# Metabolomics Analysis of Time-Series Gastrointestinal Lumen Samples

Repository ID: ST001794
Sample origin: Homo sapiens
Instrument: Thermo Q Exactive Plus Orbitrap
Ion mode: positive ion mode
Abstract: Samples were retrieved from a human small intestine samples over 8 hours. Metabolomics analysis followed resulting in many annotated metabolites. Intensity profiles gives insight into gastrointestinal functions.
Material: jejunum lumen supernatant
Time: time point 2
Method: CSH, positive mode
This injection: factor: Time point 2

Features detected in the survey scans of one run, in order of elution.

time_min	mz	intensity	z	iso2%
11.55	734.8259	1.3e5	-	-
11.55	142.0043	3.7e5	-	-
11.55	241.2230	1.5e5	-	-
11.55	178.1234	9.7e4	-	-
11.56	215.0355	9.4e4	-	-
11.57	158.9646	4.7e5	-	-
11.57	214.1440	4.5e5	-	-
11.57	258.1507	2.0e5	-	-
11.57	140.1265	1.0e5	-	-
11.57	155.1548	9.8e4	-	-
11.57	237.0766	2.0e5	-	-
11.57	381.2993	9.6e4	-	-
11.58	142.0042	3.1e5	-	-
11.58	214.0679	2.1e5	-	-
11.58	228.1971	8.8e4	-	-
11.58	157.9919	8.0e4	-	-
11.59	803.5464	3.1e5	-	-
11.59	384.3684	1.1e5	-	-
11.59	602.8621	1.1e5	-	-
11.59	481.2551	1.0e5	-	-
11.60	183.1944	1.1e5	-	-
11.60	161.0074	9.5e4	-	-
11.60	138.1282	2.2e5	-	-
11.60	214.0644	1.7e5	-	-
11.60	319.2449	1.2e5	-	-
11.61	304.2623	1.9e5	-	-
11.61	342.8699	1.0e5	-	-
11.61	558.8596	9.5e4	-	-
11.62	130.1618	1.9e5	-	-
11.62	180.1026	1.4e5	-	-
11.62	880.7661	1.4e5	-	-
11.62	469.3303	1.3e5	-	-
11.62	626.3512	1.0e5	-	-
11.63	352.2471	1.5e5	-	-
11.63	180.1602	1.3e5	-	-
11.63	132.1388	1.1e5	-	-
11.63	896.8160	1.0e5	-	-
11.63	252.0467	2.0e5	-	-
11.63	744.8540	1.8e5	-	-
11.63	422.3279	1.5e5	-	-
